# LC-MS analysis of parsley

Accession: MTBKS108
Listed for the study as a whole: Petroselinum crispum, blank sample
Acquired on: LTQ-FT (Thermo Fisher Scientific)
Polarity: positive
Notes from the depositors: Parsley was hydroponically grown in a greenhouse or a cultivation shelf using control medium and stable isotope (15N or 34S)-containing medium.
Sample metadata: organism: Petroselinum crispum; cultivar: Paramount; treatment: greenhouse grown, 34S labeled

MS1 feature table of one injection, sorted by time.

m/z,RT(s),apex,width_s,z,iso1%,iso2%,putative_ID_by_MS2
324.206,338,2.8e4,329,1,21,-,
199.988,338,1.6e4,225,-,-,-,
532.580,338,3.8e3,135,-,-,-,
391.284,356,4.9e4,263,1,26,-,
225.097,356,1.6e4,244,-,-,-,
249.206,374,2.5e4,245,-,-,-,C13H29O4+
224.011,374,7.9e3,152,-,-,-,
198.185,393,1.2e4,263,-,-,-,
207.159,411,6.6e3,245,-,-,-,
235.169,435,3.5e3,152,-,-,-,
217.998,453,4.1e3,152,-,-,-,
224.185,471,6.6e3,225,-,-,-,
274.006,471,4.0e3,134,-,-,-,
436.341,490,2.6e4,225,1,29,-,
294.263,490,1.3e4,225,-,-,-,
195.087,490,6.8e3,245,-,-,-,
252.216,490,5.8e3,189,-,-,-,
283.263,490,5.5e3,225,-,-,-,
250.209,490,4.4e3,207,-,-,-,
287.221,508,1.2e4,225,-,-,-,
279.159,508,5.8e3,245,-,-,-,
332.279,526,5.0e3,152,-,-,-,
243.243,526,4.3e3,134,-,-,-,
197.041,581,2.4e5,67,-,-,-,
151.035,581,2.2e5,49,-,-,-,
185.023,581,7.2e4,67,-,-,-,
280.993,596,6.9e5,49,-,-,-,
213.018,596,5.8e5,49,-,-,-,
257.977,596,3.7e5,67,-,-,-,
192.062,596,2.2e5,49,-,-,-,
208.039,596,1.8e5,67,-,-,-,
167.013,596,1.5e5,67,-,-,-,
429.240,666,3.4e4,70,-,-,-,
183.086,749,3.4e6,46,1,6,-,
221.042,749,6.0e5,64,-,-,-,
652.229,749,2.1e5,46,-,-,-,
242.123,749,1.4e5,46,-,-,-,
543.131,764,6.2e5,78,1,19,-,
685.238,764,3.8e5,65,-,-,-,
885.246,764,1.6e5,65,-,-,-,
204.086,764,9.9e4,92,-,-,-,
225.097,764,5.8e4,287,-,-,-,
522.202,782,4.4e5,92,-,-,-,
667.228,782,2.2e5,65,-,-,-,
325.113,796,4.0e6,50,1,13,-,
360.149,796,2.2e6,64,1,14,-,
381.079,796,1.7e6,64,1,13,7,
343.123,796,7.4e5,50,-,-,-,
487.165,796,5.7e5,50,-,-,-,
723.194,796,4.6e5,64,-,-,-,
702.265,796,4.0e5,64,-,-,-,
505.174,796,2.5e5,64,-,-,-,
270.118,828,8.4e4,63,-,-,-,
342.139,846,6.1e5,95,-,-,-,
409.283,846,7.7e4,151,-,-,-,
564.175,878,2.6e5,51,-,-,-,
241.154,893,4.2e4,67,-,-,-,
200.113,911,3.5e4,216,-,-,-,
531.064,911,2.7e4,69,-,-,-,
228.108,911,2.0e4,127,-,-,-,
221.042,911,1.6e4,54,-,-,-,
198.097,911,1.5e4,180,-,-,-,
145.049,927,4.9e4,308,-,-,-,C6H9O4+
362.151,927,2.2e4,105,-,-,-,
210.061,947,2.3e5,90,1,10,-,
230.990,947,1.4e5,90,-,-,-,
589.068,947,5.2e4,90,-,-,-,
438.980,947,4.1e4,54,-,-,-,
193.034,965,3.2e4,92,-,-,-,
238.092,965,1.6e4,92,-,-,-,
201.075,965,1.3e4,127,-,-,-,
256.081,981,1.4e4,127,-,-,-,
380.972,981,1.1e4,92,-,-,-,
310.113,981,7.1e3,252,-,-,-,
458.151,1001,9.2e3,126,-,-,-,
226.128,1019,2.7e4,162,-,-,-,
284.097,1036,1.3e4,162,-,-,-,
294.263,1036,8.8e3,216,-,-,-,
340.123,1055,1.1e4,107,-,-,-,
268.139,1055,9.1e3,90,-,-,-,
241.154,1090,6.0e3,162,-,-,-,
177.039,1109,3.4e4,127,-,-,-,C6H9O6+
194.066,1127,1.2e4,91,-,-,-,
171.076,1127,9.7e3,109,-,-,-,
305.027,1145,6.5e3,181,-,-,-,
182.985,1163,7.3e3,109,-,-,-,
252.107,1199,7.9e3,199,-,-,-,
163.060,1217,2.3e4,560,-,-,-,
222.097,1217,1.3e4,108,-,-,-,
252.216,1217,3.9e3,126,-,-,-,
316.159,1236,7.8e4,54,-,-,-,
172.169,1236,3.3e4,629,-,-,-,
480.206,1236,2.4e4,72,-,-,-,
409.285,1236,1.1e4,199,-,-,-,
310.086,1254,1.8e5,90,-,-,-,
254.123,1254,2.1e4,90,-,-,-,
524.196,1254,1.5e4,126,-,-,-,
789.309,1254,7.8e3,144,-,-,-,
210.061,1271,2.0e5,72,-,-,-,
182.081,1271,7.3e4,108,-,-,-,
193.034,1271,5.8e4,90,-,-,-,
224.186,1271,5.6e3,181,-,-,-,
314.144,1289,1.9e5,90,-,-,-,
284.170,1289,1.7e4,90,-,-,-,
256.138,1325,7.2e4,90,-,-,-,
420.186,1325,5.3e4,108,-,-,-,
304.248,1325,1.0e4,755,-,-,-,
283.263,1344,6.7e3,289,-,-,-,
451.048,1380,1.7e4,91,-,-,-,
381.080,1380,1.2e4,109,-,-,-,
226.128,1398,1.2e5,73,-,-,-,
310.087,1398,2.9e4,91,-,-,-,
209.102,1398,1.6e4,54,-,-,-,
436.341,1398,1.5e4,701,-,-,-,
307.079,1416,8.9e4,73,-,-,-,
663.207,1416,6.4e3,91,-,-,-,
229.154,1452,2.2e4,106,-,-,-,
406.134,1452,1.6e4,91,-,-,-,
282.118,1471,3.7e4,70,-,-,-,
324.207,1471,3.5e4,3518,-,-,-,
254.087,1471,2.2e4,70,-,-,-,
382.206,1489,1.7e5,68,-,-,-,
132.102,1489,7.1e4,68,-,-,-,
496.275,1489,2.4e4,86,-,-,-,
850.004,1489,2.0e4,87,-,-,-,
284.133,1489,1.9e4,160,-,-,-,
237.060,1489,6.6e3,88,-,-,-,
182.081,1521,1.8e5,68,-,-,-,
358.207,1557,2.2e5,109,-,-,-,
408.149,1557,3.5e4,73,-,-,-,
540.122,1576,1.9e5,73,1,22,106,
680.223,1576,1.4e5,73,-,-,-,
358.169,1576,1.2e5,109,-,-,-,
663.197,1576,8.9e4,90,-,-,-,
538.127,1576,5.7e4,73,1,19,-,
270.154,1576,4.4e4,91,-,-,-,
297.154,1576,2.4e4,144,-,-,-,
239.094,1576,1.1e4,341,-,-,-,
394.170,1594,1.3e5,146,-,-,-,
268.139,1594,6.3e4,91,-,-,-,
296.170,1594,2.3e4,73,-,-,-,
351.105,1612,2.1e5,54,-,-,-,
330.175,1612,2.0e5,54,-,-,-,
313.149,1612,7.4e4,73,-,-,-,
287.221,1612,1.6e4,1875,-,-,-,
314.144,1630,1.0e5,73,-,-,-,
312.165,1630,2.1e4,110,-,-,-,
303.084,1630,1.4e4,109,-,-,-,
224.186,1630,5.7e3,145,-,-,-,
298.149,1648,3.6e4,127,-,-,-,
385.171,1648,3.2e4,73,-,-,-,
402.196,1648,2.2e4,145,-,-,-,
328.160,1648,2.2e4,182,-,-,-,
403.137,1648,1.6e4,236,-,-,-,
279.158,1648,7.7e3,325,-,-,-,
253.126,1648,4.4e3,109,-,-,-,
382.207,1667,2.3e5,109,-,-,-,
300.165,1685,3.1e5,91,-,-,-,
414.196,1685,1.7e5,72,-,-,-,
239.058,1685,6.3e4,54,-,-,-,
284.170,1685,4.4e4,91,-,-,-,
329.159,1685,2.8e4,91,-,-,-,
462.163,1703,5.2e5,54,-,-,-,
282.154,1703,1.3e5,145,-,-,-,C11H24NO7+
267.144,1703,4.3e4,91,-,-,-,
310.186,1703,2.5e4,91,-,-,-,
339.091,1703,2.1e4,109,-,-,-,
363.164,1721,1.2e5,72,-,-,-,
367.196,1721,2.2e4,107,-,-,-,
402.233,1739,6.5e5,54,-,-,-,
466.191,1739,3.7e5,54,-,-,-,
372.186,1757,2.1e5,71,-,-,-,
399.186,1757,8.5e4,107,-,-,-,
354.212,1757,1.7e4,107,-,-,-,
364.196,1774,9.1e4,125,-,-,-,
436.339,1774,8.9e3,179,-,-,-,
166.086,1792,2.3e5,70,-,-,-,C9H11NO2 [M+H]+
530.259,1792,1.1e5,71,1,29,-,
207.113,1792,3.5e4,53,-,-,-,
314.181,1810,1.5e5,72,-,-,-,
382.170,1810,9.4e4,70,-,-,-,
342.212,1810,5.6e4,54,-,-,-,
297.154,1810,3.1e4,72,-,-,-,
342.175,1810,1.8e4,54,-,-,-,
207.159,1810,7.8e3,1161,-,-,-,
370.170,1827,2.0e5,107,-,-,-,
328.159,1827,7.5e4,72,-,-,-,
335.134,1827,6.3e4,141,-,-,-,
352.196,1827,3.8e4,177,-,-,-,
353.144,1827,3.7e4,107,-,-,-,
382.207,1846,1.4e6,70,1,19,-,C16H32NO9+
329.159,1846,6.1e4,107,-,-,-,
403.136,1846,5.7e4,107,-,-,-,
347.169,1864,9.5e4,71,-,-,-,
514.249,1864,7.3e4,89,-,-,-,
479.213,1864,5.3e4,53,-,-,-,
457.228,1864,4.7e4,71,-,-,-,
360.148,1864,1.4e4,213,-,-,-,
746.234,1880,7.7e4,53,-,-,-,
428.212,1880,4.7e4,53,-,-,-,
364.160,1898,1.3e5,71,-,-,-,
413.201,1898,1.1e5,54,-,-,-,
368.227,1898,8.3e4,53,-,-,-,
436.344,1898,9.1e3,125,-,-,-,
339.092,1917,6.4e4,73,-,-,-,
480.171,1935,1.6e5,71,-,-,-,
368.191,1935,6.5e4,71,-,-,-,
312.165,1935,2.6e4,124,-,-,-,
414.196,1953,6.2e4,71,-,-,-,
340.196,1953,1.8e4,124,-,-,-,
496.238,1969,9.7e4,70,-,-,-,
364.196,1987,1.4e6,70,1,19,-,
416.248,1987,6.3e5,106,-,-,-,
368.155,1987,2.2e4,194,-,-,-,
298.186,2004,2.4e5,123,-,-,-,
339.092,2022,1.4e5,71,-,-,-,
498.247,2022,9.1e4,88,-,-,-,
542.241,2022,2.3e4,212,-,-,-,
525.217,2022,2.2e4,155,-,-,-,
366.213,2041,1.5e5,141,-,-,-,
361.149,2041,5.4e4,123,-,-,-,
396.186,2041,5.3e4,123,-,-,-,
294.264,2041,8.0e3,316,-,-,-,
325.186,2058,5.8e5,69,-,-,-,
380.191,2058,4.1e4,87,-,-,-,
468.207,2092,1.1e6,66,1,21,-,
415.160,2092,2.1e5,48,-,-,-,
184.090,2092,7.9e3,384,-,-,-,
464.176,2108,3.3e6,50,-,-,-,C19H30NO12+
339.092,2108,5.4e5,65,-,-,-,
454.228,2108,2.6e5,50,-,-,-,
506.187,2108,1.7e5,101,-,-,-,
321.082,2108,1.6e5,101,-,-,-,
366.212,2124,8.9e5,51,1,17,-,
433.170,2124,2.1e5,83,-,-,-,
331.175,2124,4.2e4,83,-,-,-,
422.238,2124,3.4e4,117,-,-,-,
409.259,2124,1.5e4,133,-,-,-,
381.037,2124,1.5e4,155,-,-,-,
324.165,2141,3.8e4,69,-,-,-,
339.202,2141,1.6e4,135,-,-,-,
436.145,2159,1.2e5,86,-,-,-,
382.171,2177,5.1e4,99,-,-,-,
379.159,2177,2.7e4,83,-,-,-,
476.270,2193,4.1e6,47,-,-,-,
295.102,2193,1.0e5,81,-,-,-,
496.238,2193,8.5e4,97,-,-,-,
524.232,2193,5.3e4,83,-,-,-,
396.186,2193,3.6e4,179,-,-,-,
442.230,2193,1.5e4,195,-,-,-,
611.161,2208,7.7e5,62,1,28,-,C27H31O16+
327.201,2208,3.0e5,129,-,-,-,C14H31O8+
506.187,2208,6.0e4,79,-,-,-,
344.134,2225,3.8e6,48,-,-,-,C15H22NO8+
485.223,2225,4.5e5,79,1,22,-,
641.171,2240,5.2e6,62,-,-,-,Isorhamnetin-3;7-di-O-glucoside; C28H32O17 [M+H]+
489.189,2240,3.3e4,79,-,-,-,
536.197,2256,4.1e4,128,-,-,-,
271.060,2256,9.5e3,278,-,-,-,
480.244,2271,9.2e5,62,-,-,-,
450.197,2271,4.8e5,63,-,-,-,
433.170,2271,2.5e5,63,-,-,-,
283.154,2271,7.8e4,62,-,-,-,
439.216,2271,6.9e4,47,-,-,-,
445.207,2271,5.7e4,45,-,-,-,
415.159,2271,4.7e4,80,-,-,-,
265.143,2271,1.9e4,96,-,-,-,
538.286,2287,6.4e5,63,-,-,-,
389.217,2287,2.2e5,95,-,-,-,
295.102,2287,1.0e5,63,-,-,-,
697.161,2302,3.6e6,65,-,-,-,C30H33O19+
465.234,2302,1.0e5,79,-,-,-,
625.176,2302,4.6e4,160,-,-,-,
344.134,2320,6.3e5,51,-,-,-,C15H22NO8+
519.244,2320,4.4e5,49,-,-,-,
371.207,2320,2.3e5,96,-,-,-,
309.191,2320,1.3e5,66,-,-,-,
454.228,2320,8.8e4,113,-,-,-,
447.222,2320,4.9e4,66,-,-,-,
521.202,2336,8.7e5,66,-,-,-,
556.239,2336,4.8e5,66,-,-,-,
441.233,2336,2.7e5,66,-,-,-,
452.213,2336,2.4e5,81,-,-,-,
406.243,2336,2.0e5,151,1,24,-,
348.202,2336,8.9e4,66,-,-,-,
595.166,2353,1.6e5,65,-,-,-,
382.207,2353,1.1e5,117,-,-,-,
456.243,2353,4.6e4,136,-,-,-,
771.212,2368,7.6e5,67,-,-,-,
491.213,2368,2.8e4,116,-,-,-,
387.201,2385,3.8e6,66,-,-,-,
697.161,2385,1.6e6,66,-,-,-,
400.217,2385,3.3e5,117,-,-,-,
404.228,2385,1.7e5,85,-,-,-,
509.223,2385,1.3e5,83,-,-,-,
339.092,2385,6.1e4,85,-,-,-,
479.211,2403,9.2e4,70,-,-,-,
425.092,2403,7.8e4,105,-,-,-,
496.239,2403,7.6e4,66,-,-,-,
608.349,2419,5.5e5,85,-,-,-,
524.234,2419,1.5e5,70,-,-,-,
441.233,2419,9.2e4,104,-,-,-,
571.223,2438,1.5e5,52,-,-,-,
499.238,2438,1.5e5,104,-,-,-,
389.217,2455,1.0e6,121,1,21,-,
482.260,2455,7.5e5,70,-,-,-,
341.138,2455,8.2e4,70,-,-,-,
447.223,2455,7.7e4,70,-,-,-,
432.186,2473,3.0e5,68,-,-,-,
363.165,2473,2.4e5,51,-,-,-,
498.256,2473,8.1e4,121,-,-,-,
521.258,2473,5.3e4,121,-,-,-,
528.265,2473,5.0e4,87,-,-,-,
430.134,2489,6.2e5,85,-,-,-,
413.108,2489,5.9e5,68,-,-,-,
607.203,2489,8.1e4,85,-,-,-,
432.226,2506,9.2e5,51,-,-,-,
434.202,2506,7.6e5,85,1,20,-,
480.244,2506,7.1e5,67,1,22,-,
465.233,2506,2.8e5,137,1,22,-,
347.170,2522,1.2e5,69,-,-,-,
412.217,2522,5.6e4,102,-,-,-,
333.191,2522,1.7e4,153,-,-,-,
470.262,2522,8.6e3,170,-,-,-,
462.273,2540,1.1e6,85,-,-,-,
611.161,2540,3.1e5,117,-,-,-,
387.202,2540,8.7e4,69,-,-,-,
547.240,2540,8.5e4,69,-,-,-,
612.250,2540,6.2e4,120,-,-,-,
538.286,2540,5.8e4,87,-,-,-,
399.165,2540,5.2e4,69,-,-,-,
643.321,2540,4.2e4,133,-,-,-,
413.144,2540,3.1e4,104,-,-,-,
344.134,2558,2.5e6,85,-,-,-,C15H22NO8+
436.218,2558,6.6e5,85,1,21,-,
478.228,2558,3.4e5,104,-,-,-,
389.217,2558,1.4e5,53,-,-,-,
455.249,2558,5.5e4,85,-,-,-,
690.639,2558,3.6e4,102,-,-,-,
392.287,2558,1.6e4,446,-,-,-,
476.252,2575,1.8e6,117,-,-,-,
473.201,2575,2.0e5,85,-,-,-,
850.002,2575,2.0e4,153,-,-,-,
484.275,2591,5.4e5,104,-,-,-,
727.209,2591,2.2e5,50,-,-,-,
295.102,2591,9.1e4,153,-,-,-,
283.154,2591,7.8e4,99,-,-,-,
249.060,2591,6.9e4,115,-,-,-,
608.219,2608,3.6e5,64,1,28,-,
610.233,2608,8.4e4,81,-,-,-,
445.206,2608,6.6e4,166,-,-,-,
341.139,2608,3.5e4,80,-,-,-,
265.144,2608,2.9e4,220,-,-,-,
313.165,2608,2.1e4,284,-,-,-,
511.313,2608,1.4e4,233,-,-,-,
643.316,2626,9.5e4,184,-,-,-,
539.343,2626,8.2e4,112,1,30,-,
861.435,2626,6.0e4,150,1,51,-,
395.191,2626,5.8e4,98,-,-,-,
550.325,2639,1.8e6,47,-,-,-,
537.326,2639,6.0e4,82,-,-,-,
425.093,2639,5.4e4,233,-,-,-,
714.391,2639,3.9e4,47,-,-,-,
504.253,2655,2.9e5,96,-,-,-,
434.202,2655,2.2e5,82,-,-,-,
516.207,2655,1.7e5,82,-,-,-,
475.217,2655,9.9e4,98,-,-,-,
207.159,2655,9.0e3,201,-,-,-,
467.285,2673,6.0e5,77,1,23,-,
876.450,2673,3.5e4,128,-,-,-,
556.364,2673,1.6e4,130,-,-,-,
401.180,2689,8.8e4,130,-,-,-,
383.170,2689,2.4e4,82,-,-,-,
436.218,2703,3.2e5,85,1,23,-,
465.233,2703,1.9e5,67,-,-,-,
699.380,2703,6.5e4,177,-,-,-,
456.245,2703,2.3e4,82,-,-,-,
505.338,2703,1.4e4,130,-,-,-,
348.202,2722,8.2e4,114,-,-,-,
697.365,2722,4.9e4,50,-,-,-,
433.171,2740,1.0e6,83,-,-,-,
450.197,2740,7.7e5,65,-,-,-,
813.209,2740,4.1e5,83,1,35,-,
467.285,2740,2.6e5,83,-,-,-,
415.160,2740,1.8e5,113,-,-,-,
771.401,2740,3.5e4,99,-,-,-,
716.410,2740,1.4e4,128,-,-,-,
430.134,2756,1.3e6,47,-,-,-,
489.180,2756,6.7e5,125,-,-,-,
516.208,2756,2.7e5,65,-,-,-,
249.060,2756,1.8e5,47,-,-,-,
198.185,2756,2.0e4,221,-,-,-,
565.155,2768,2.7e7,63,1,30,-,C26H29O14+
1129.305,2768,3.0e6,47,1,57,-,
271.060,2768,8.1e4,47,-,-,-,
552.524,2768,4.7e4,110,-,-,-,
1159.319,2802,4.2e5,46,-,-,-,
695.292,2802,8.5e4,93,-,-,-,
667.150,2815,1.5e6,94,-,-,-,C29H31O18+
669.163,2815,1.6e5,47,-,-,-,
